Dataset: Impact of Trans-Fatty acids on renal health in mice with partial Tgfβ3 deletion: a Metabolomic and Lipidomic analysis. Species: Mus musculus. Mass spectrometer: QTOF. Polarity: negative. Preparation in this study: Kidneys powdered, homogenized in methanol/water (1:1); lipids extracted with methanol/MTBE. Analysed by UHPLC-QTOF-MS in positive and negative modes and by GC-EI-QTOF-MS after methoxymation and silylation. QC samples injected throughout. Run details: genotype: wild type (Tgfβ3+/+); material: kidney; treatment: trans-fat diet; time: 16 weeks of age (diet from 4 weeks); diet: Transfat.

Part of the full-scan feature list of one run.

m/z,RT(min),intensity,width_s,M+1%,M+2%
94.981,22.26,9.9e2,6,-,-
814.099,22.28,1.6e3,402,-,-
129.976,22.31,1.2e3,13,-,-
200.986,22.31,1.1e3,27,-,-
393.895,22.31,1.0e3,7,-,-
151.895,22.33,1.2e3,14,-,-
592.048,22.33,1.1e3,57,-,-
305.862,22.34,2.7e3,190,-,-
1332.229,22.34,1.2e3,89,103,108
154.992,22.34,1.1e3,67,-,-
219.869,22.36,1.1e3,27,-,-
224.907,22.36,1.0e3,18,-,-
524.980,22.36,9.8e2,8,-,-
1319.247,22.36,9.7e2,5,97,-
321.893,22.38,1.3e3,165,-,-
325.904,22.38,1.1e3,30,-,-
1322.206,22.38,1.1e3,97,116,-
255.941,22.38,1.0e3,16,-,-
309.858,22.39,2.2e3,164,-,-
796.738,22.39,9.6e2,9,-,-
216.871,22.41,1.4e3,81,-,-
457.786,22.41,1.2e3,99,-,-
257.918,22.41,1.1e3,7,-,-
845.949,22.41,1.1e3,23,-,-
676.792,22.41,1.1e3,31,-,-
622.765,22.41,9.9e2,22,-,-
206.942,22.41,9.8e2,9,-,-
225.915,22.43,1.0e3,30,-,-
889.118,22.44,1.1e3,23,-,-
418.848,22.44,1.1e3,48,-,-
276.896,22.46,1.3e3,7,-,-
451.969,22.46,1.2e3,24,-,-
303.913,22.46,1.2e3,32,-,-
390.876,22.46,1.1e3,18,-,-
393.894,22.46,1.0e3,6,-,-
236.948,22.48,1.5e3,87,-,-
480.815,22.48,1.3e3,108,-,-
267.935,22.48,1.2e3,33,-,-
104.996,22.48,1.2e3,48,-,-
518.033,22.48,1.1e3,14,-,-
97.946,22.48,1.1e3,33,-,-
302.928,22.48,9.7e2,24,-,-
326.876,22.49,1.1e3,6,-,-
116.986,22.51,1.5e3,13,-,-
378.981,22.51,1.1e3,52,-,-
258.982,22.53,1.6e3,103,-,-
404.853,22.53,1.4e3,38,-,-
367.902,22.53,1.2e3,37,-,-
448.976,22.53,1.2e3,19,-,-
471.836,22.53,1.1e3,10,-,-
144.992,22.54,3.5e3,122,-,-
328.981,22.54,1.8e3,88,-,-
254.986,22.54,1.3e3,66,-,-
294.954,22.54,1.2e3,21,-,-
732.047,22.54,1.0e3,25,-,-
740.081,22.56,1.7e3,418,-,-
178.992,22.56,1.5e3,110,-,-
131.996,22.56,1.5e3,146,-,-
257.921,22.56,1.1e3,15,-,-
260.864,22.56,1.0e3,29,-,-
1065.992,22.58,1.0e3,46,-,-
467.916,22.58,1.0e3,14,-,-
215.866,22.59,2.0e3,164,-,-
296.991,22.59,1.6e3,298,-,-
666.064,22.59,1.5e3,375,-,-
618.779,22.59,1.3e3,156,-,-
371.003,22.59,1.1e3,39,-,-
726.098,22.59,1.1e3,74,-,-
560.978,22.59,1.0e3,13,-,-
466.828,22.61,1.2e3,100,-,-
291.883,22.63,1.4e3,35,-,-
524.978,22.63,1.1e3,29,-,-
525.772,22.63,1.1e3,116,-,-
132.939,22.63,1.1e3,5,-,-
480.880,22.64,1.3e3,189,-,-
293.878,22.64,1.2e3,84,-,-
255.941,22.64,1.1e3,11,-,-
342.850,22.66,1.9e3,272,-,-
174.997,22.66,1.0e3,30,-,-
322.977,22.66,1.0e3,4,-,-
99.946,22.68,2.5e3,783,-,-
339.874,22.69,1.8e3,212,-,-
178.978,22.69,1.3e3,19,-,-
589.762,22.69,1.3e3,138,-,-
573.789,22.69,1.2e3,229,-,-
344.979,22.69,1.2e3,47,-,-
334.866,22.69,1.0e3,8,-,-
281.986,22.71,2.6e3,124,-,-
181.992,22.71,1.5e3,149,-,-
304.983,22.71,1.1e3,44,-,-
297.827,22.71,1.0e3,29,-,-
257.922,22.73,1.2e3,13,-,-
148.940,22.73,1.2e3,15,-,-
608.805,22.73,1.2e3,48,-,-
595.966,22.74,1.7e3,69,-,-
512.974,22.74,1.4e3,38,-,-
105.014,22.74,1.3e3,45,-,-
365.889,22.74,1.0e3,17,-,-
492.970,22.76,3.2e3,55,-,-
278.987,22.76,3.1e3,146,-,-
312.172,22.76,1.1e3,64,-,-
536.812,22.76,1.1e3,28,-,-
444.973,22.78,2.8e3,73,-,-
244.985,22.78,2.7e3,95,-,-
794.622,22.78,2.3e3,11,56,-
231.989,22.78,2.0e3,112,-,-
612.966,22.78,1.4e3,75,-,-
626.970,22.78,1.3e3,57,-,-
121.029,22.78,1.2e3,68,-,-
88.933,22.78,1.2e3,45,-,-
308.905,22.78,1.1e3,28,-,-
542.967,22.79,2.7e3,85,-,-
676.966,22.79,1.4e3,91,-,-
462.979,22.79,1.0e3,20,-,-
270.977,22.79,9.8e2,21,-,-
394.976,22.81,1.8e3,75,-,-
392.882,22.81,1.1e3,68,-,-
173.909,22.81,9.9e2,23,-,-
562.970,22.83,1.4e3,61,-,-
726.963,22.83,1.3e3,127,-,-
545.970,22.83,1.1e3,47,-,-
1346.227,22.83,1.0e3,48,127,-
650.966,22.84,2.5e3,102,-,-
592.964,22.84,2.0e3,68,-,-
600.970,22.84,2.0e3,133,-,-
550.973,22.84,1.8e3,88,-,-
166.922,22.84,1.1e3,33,-,-
276.903,22.84,1.1e3,8,-,-
174.907,22.84,1.0e3,20,-,-
581.967,22.86,3.3e3,116,-,-
276.897,22.86,1.3e3,29,-,-
510.982,22.86,9.7e2,37,-,-
86.953,22.88,3.0e3,763,-,-
218.985,22.88,1.5e3,194,-,-
305.912,22.88,1.1e3,13,-,-
674.956,22.88,1.1e3,81,-,-
168.990,22.89,2.5e3,91,-,-
267.934,22.89,1.0e3,6,-,-
1248.186,22.89,1.0e3,10,-,-
94.981,22.91,1.2e3,17,-,-
712.958,22.91,1.1e3,104,-,-
290.929,22.91,1.0e3,27,-,-
602.792,22.91,9.9e2,10,-,-
74.954,22.91,9.8e2,6,-,-
695.959,22.93,2.9e3,114,-,-
449.971,22.93,1.1e3,43,-,-
184.920,22.93,1.1e3,25,-,-
118.897,22.93,1.1e3,23,-,-
386.982,22.93,1.0e3,9,-,-
56.964,22.93,9.8e2,18,-,-
622.771,22.94,1.2e3,31,-,-
662.962,22.96,1.6e3,89,-,-
344.859,22.96,1.1e3,39,-,-
488.830,22.98,2.0e3,708,-,-
800.116,22.98,1.1e3,105,-,-
200.986,22.98,1.1e3,13,-,-
116.986,22.98,1.0e3,11,-,-
416.847,22.98,9.7e2,15,-,-
608.037,22.99,1.0e3,40,-,-
954.104,22.99,1.0e3,73,-,-
724.952,23.01,1.2e3,94,-,-
154.992,23.01,1.0e3,6,-,-
196.921,23.01,1.0e3,6,-,-
670.030,23.01,1.0e3,59,-,-
194.897,23.03,1.2e3,24,-,-
311.961,23.03,1.2e3,40,-,-
393.895,23.03,1.0e3,27,-,-
151.895,23.04,1.0e3,29,-,-
1065.991,23.04,1.0e3,51,-,-
365.889,23.04,9.7e2,14,-,-
267.935,23.06,1.2e3,24,-,-
184.920,23.06,9.9e2,11,-,-
336.877,23.08,2.5e3,7,-,-
642.960,23.08,1.7e3,303,-,-
257.919,23.08,1.3e3,25,-,-
670.777,23.08,1.1e3,34,-,-
248.885,23.09,1.2e3,22,-,-
745.955,23.11,2.8e3,251,-,-
631.963,23.11,2.8e3,103,-,-
336.859,23.13,3.0e3,7,-,-
458.861,23.13,9.8e2,6,-,-
878.087,23.14,1.3e3,99,-,-
367.902,23.14,9.8e2,26,-,-
806.065,23.16,1.0e3,27,-,-
110.978,23.19,2.6e3,214,-,-
521.991,23.19,1.3e3,82,-,-
398.883,23.19,1.0e3,40,-,-
1323.203,23.21,1.0e3,39,-,-
604.797,23.21,9.9e2,42,-,-
152.899,23.23,1.7e3,320,-,-
96.939,23.26,1.2e3,143,-,-
880.084,23.26,1.1e3,82,-,-
56.943,23.26,9.9e2,7,-,-
700.963,23.28,1.8e3,136,-,-
229.916,23.28,1.0e3,87,-,-
219.951,23.29,1.5e3,14,-,-
1348.225,23.31,1.1e3,122,-,-
556.812,23.31,1.1e3,20,-,-
236.928,23.31,1.1e3,28,-,-
257.922,23.31,1.1e3,7,-,-
301.932,23.33,1.2e3,88,-,-
367.903,23.33,1.1e3,16,-,-
384.862,23.33,1.0e3,37,-,-
233.930,23.34,1.1e3,9,-,-
232.892,23.38,1.2e3,64,-,-
113.942,23.41,1.0e3,8,-,-
178.977,23.43,1.5e3,28,-,-
384.935,23.44,1.3e3,236,-,-
178.951,23.46,1.3e3,171,-,-
303.914,23.46,1.1e3,32,-,-
530.865,23.46,1.0e3,90,-,-
413.000,23.48,1.1e3,45,-,-
148.948,23.51,1.2e3,46,-,-
552.794,23.51,1.2e3,83,-,-
416.848,23.53,1.2e3,80,-,-
1333.230,23.53,1.0e3,13,-,-
94.981,23.54,1.2e3,30,-,-
393.894,23.56,1.1e3,414,-,-
776.959,23.56,1.0e3,220,-,-
134.988,23.56,9.6e2,11,-,-
404.857,23.58,1.2e3,47,-,-
116.986,23.59,1.3e3,29,-,-
308.906,23.59,1.2e3,17,-,-
151.894,23.59,1.0e3,48,-,-
398.884,23.63,1.2e3,85,-,-
622.774,23.63,9.9e2,9,-,-
226.966,23.64,2.4e3,557,-,-
291.884,23.66,1.1e3,56,-,-
362.943,23.66,1.1e3,89,-,-
236.946,23.66,1.1e3,12,-,-
404.854,23.68,1.2e3,19,-,-
56.964,23.68,1.1e3,14,-,-
344.862,23.68,1.1e3,40,-,-
121.030,23.71,1.3e3,47,-,-
439.888,23.71,1.0e3,43,-,-
476.830,23.74,1.3e3,140,-,-
393.172,23.76,1.2e3,161,-,-
134.988,23.78,9.6e2,10,-,-
196.921,23.79,1.1e3,17,-,-
334.865,23.81,1.0e3,11,-,-
305.914,23.81,1.0e3,94,-,-
466.828,23.83,1.1e3,55,-,-
800.117,23.83,1.1e3,56,-,-
184.920,23.83,1.0e3,25,-,-
236.948,23.83,1.0e3,11,-,-
556.814,23.83,1.0e3,39,-,-
1049.934,23.83,9.7e2,38,-,-
219.951,23.84,1.7e3,7,-,-
489.828,23.84,1.2e3,169,-,-
804.069,23.86,1.1e3,99,-,-
480.814,23.86,1.0e3,61,-,-
297.827,23.86,9.8e2,60,-,-
624.796,23.88,1.1e3,5,-,-
742.953,23.88,9.7e2,42,-,-
318.890,23.89,1.0e3,15,-,-
308.907,23.91,1.1e3,51,-,-
598.850,23.91,1.0e3,77,-,-
952.106,23.93,1.2e3,80,-,-
291.884,23.93,1.2e3,44,-,-
730.050,23.94,1.0e3,67,-,-
217.952,23.94,1.0e3,38,-,-
258.982,23.94,1.0e3,23,-,-
889.117,23.94,1.0e3,33,-,-
233.939,23.94,9.9e2,15,-,-
116.986,23.96,1.2e3,15,-,-
236.928,23.96,1.1e3,30,-,-
219.871,23.96,1.0e3,27,-,-
305.864,23.98,1.6e3,12,-,-
164.836,23.98,1.0e3,11,-,-
351.905,23.98,1.0e3,27,-,-
446.905,24.01,1.1e3,83,-,-
508.873,24.03,1.0e3,21,-,-
61.989,24.03,9.7e2,20,-,-
178.977,24.04,1.1e3,9,-,-
276.897,24.06,1.3e3,58,-,-
144.870,24.06,1.1e3,66,-,-
134.988,24.06,9.9e2,20,-,-
610.807,24.09,1.0e3,84,-,-
458.862,24.11,1.2e3,274,-,-
110.979,24.13,2.6e3,43,-,-
392.882,24.13,1.1e3,45,-,-
243.890,24.14,1.0e3,19,-,-
236.948,24.16,1.1e3,12,-,-
269.131,24.19,1.1e3,22,-,-
141.889,24.19,1.0e3,59,-,-
478.824,24.21,1.2e3,148,-,-
233.931,24.21,1.1e3,19,-,-
262.911,24.21,1.1e3,57,-,-
121.030,24.24,1.0e3,27,-,-
217.952,24.24,1.0e3,19,-,-
202.938,24.26,3.2e3,386,-,-
147.894,24.26,1.0e3,14,-,-
622.771,24.26,9.8e2,108,-,-
525.772,24.28,1.1e3,62,-,-
604.798,24.29,1.0e3,65,-,-
303.913,24.31,1.1e3,32,-,-
795.952,24.36,2.5e3,413,-,-
624.789,24.36,9.7e2,8,-,-
305.862,24.38,2.1e3,24,-,-
188.946,24.38,1.9e3,95,-,-
134.988,24.39,1.1e3,21,-,-
384.863,24.39,1.0e3,63,-,-
225.897,24.41,1.2e3,91,-,-
526.850,24.43,1.1e3,8,-,-
97.946,24.43,1.0e3,22,-,-
392.885,24.43,1.0e3,9,-,-
340.984,24.43,9.9e2,40,-,-
201.893,24.44,1.1e3,75,-,-
480.880,24.44,1.1e3,80,-,-
622.766,24.46,9.9e2,12,-,-
178.977,24.48,1.2e3,16,-,-
326.877,24.48,9.8e2,25,-,-
219.951,24.49,1.4e3,9,-,-
203.890,24.49,1.0e3,42,-,-
188.933,24.51,2.6e3,267,-,-
305.862,24.51,2.2e3,32,-,-
774.949,24.51,1.1e3,291,-,-
200.940,24.53,1.8e3,298,-,-
404.854,24.53,1.4e3,86,-,-
178.951,24.53,1.3e3,64,-,-
276.896,24.53,1.3e3,19,-,-
225.915,24.53,1.2e3,115,-,-
246.936,24.53,9.9e2,27,-,-
390.875,24.54,1.3e3,161,-,-
392.881,24.54,1.2e3,13,-,-
750.959,24.56,1.4e3,421,-,-
148.948,24.56,1.1e3,18,-,-
579.807,24.56,9.8e2,26,-,-
118.897,24.59,1.2e3,71,-,-
724.952,24.59,1.0e3,35,-,-
233.930,24.64,1.2e3,17,-,-
124.930,24.64,1.1e3,14,-,-
257.920,24.69,1.3e3,233,-,-
355.028,24.69,1.1e3,12,-,-
318.891,24.69,1.0e3,22,-,-
660.819,24.69,1.0e3,108,-,-
466.827,24.71,1.2e3,96,-,-
756.743,24.71,1.0e3,58,-,-
670.778,24.73,1.1e3,33,-,-
198.892,24.73,1.1e3,10,-,-
267.934,24.74,1.2e3,50,-,-
452.849,24.74,1.1e3,89,-,-
384.863,24.74,9.7e2,73,-,-
447.975,24.76,1.3e3,13,-,-
243.890,24.78,1.1e3,21,-,-
116.986,24.79,1.4e3,216,-,-
216.871,24.79,1.3e3,77,-,-
61.989,24.79,1.1e3,50,-,-
126.936,24.83,1.7e3,725,-,-
232.893,24.83,1.1e3,80,-,-
845.949,24.84,2.1e3,527,-,-
276.896,24.84,1.4e3,15,-,-
602.793,24.84,1.1e3,120,-,-
466.824,24.84,1.0e3,14,-,-
246.936,24.84,9.7e2,8,-,-
305.878,24.86,1.3e3,8,-,-
166.923,24.86,1.2e3,110,-,-
110.982,24.88,2.0e3,17,-,-
266.151,24.88,1.1e3,66,-,-
233.939,24.89,1.2e3,8,-,-
128.932,24.89,1.1e3,224,-,-
72.939,24.89,1.1e3,38,-,-
205.986,24.91,1.0e3,21,-,-
106.926,24.91,9.9e2,20,-,-
303.913,24.93,1.1e3,53,-,-
147.893,24.93,1.0e3,64,-,-
96.939,24.94,1.5e3,103,-,-
562.970,24.94,1.1e3,17,-,-
165.041,24.94,1.1e3,17,-,-
508.874,24.94,9.9e2,53,-,-
219.951,24.98,1.7e3,11,-,-
154.992,24.98,1.2e3,32,-,-
296.990,24.98,1.2e3,58,-,-
195.948,24.98,1.0e3,54,-,-
276.895,24.99,1.5e3,11,-,-
337.868,24.99,1.5e3,186,-,-
236.928,24.99,1.3e3,65,-,-
678.790,24.99,9.8e2,15,-,-
288.936,25.01,3.2e3,645,-,-
233.930,25.03,1.2e3,13,-,-
248.937,25.03,1.1e3,25,-,-
408.844,25.03,1.0e3,39,-,-
219.966,25.04,1.9e3,77,-,-
533.020,25.04,1.0e3,13,-,-
205.985,25.04,1.0e3,12,-,-
416.849,25.04,9.9e2,6,-,-
137.900,25.06,2.5e3,496,-,-
447.974,25.06,1.2e3,10,-,-
439.817,25.06,1.0e3,48,-,-
188.947,25.08,2.0e3,23,-,-
374.954,25.08,1.1e3,10,-,-
618.779,25.09,1.2e3,153,-,-
305.914,25.09,1.1e3,36,-,-
308.906,25.09,1.1e3,148,-,-
670.779,25.09,1.0e3,16,-,-
579.807,25.09,9.8e2,14,-,-
376.927,25.11,1.0e3,26,-,-
398.882,25.13,1.2e3,32,-,-
303.862,25.13,1.1e3,24,-,-
243.889,25.13,1.0e3,9,-,-
